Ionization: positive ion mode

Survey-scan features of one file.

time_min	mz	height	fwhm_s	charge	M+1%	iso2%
11.75	140.995	1.8e1	4	-	-	-
11.75	114.015	9.1e0	5	-	-	-
11.76	679.407	1.2e1	6	-	-	-
11.77	182.969	1.4e1	4	-	-	-
11.77	1102.819	9.1e0	5	-	-	-
11.78	1103.822	1.9e1	5	-	-	-
11.78	101.073	1.4e1	14	-	-	-
11.78	110.519	1.0e1	5	-	-	-
11.78	1103.303	9.1e0	3	-	-	-
11.79	141.002	2.1e1	5	-	-	-
11.79	1103.572	1.2e1	7	-	-	-
11.79	157.002	9.1e0	4	-	-	-
11.79	1104.057	9.1e0	4	-	-	-
11.81	184.991	3.9e1	9	-	-	-
11.81	141.990	1.6e1	5	-	-	-
11.83	128.953	3.0e1	16	-	-	-
11.83	1114.787	9.1e0	4	-	-	-
11.84	114.970	9.1e0	2	-	-	-
11.85	335.258	3.4e1	3	-	-	-
11.85	523.282	1.6e1	4	-	-	-
11.85	223.993	1.3e1	6	-	-	-
11.86	115.965	2.2e1	6	-	-	-
11.86	113.018	2.1e1	9	-	-	-
11.86	241.893	1.8e1	13	-	-	-
11.86	839.502	1.0e1	5	-	-	-
11.86	144.982	9.1e0	4	-	-	-
11.88	471.253	2.8e1	4	-	-	-
11.89	336.261	1.8e1	4	-	-	-
11.90	156.994	1.5e1	5	-	-	-
11.90	560.193	1.4e1	3	-	-	-
11.90	140.963	1.1e1	4	-	-	-
11.90	704.511	9.9e0	5	-	-	-
11.91	748.562	1.4e1	7	-	-	-
11.91	112.519	2.1e1	18	-	-	-
11.91	490.274	1.7e1	10	-	-	-
11.91	508.281	1.6e1	5	-	-	-
11.91	130.014	1.0e1	7	-	-	-
11.93	113.968	4.1e1	21	-	-	-
11.95	679.423	1.5e1	7	-	-	-
11.97	660.490	1.5e1	3	-	-	-
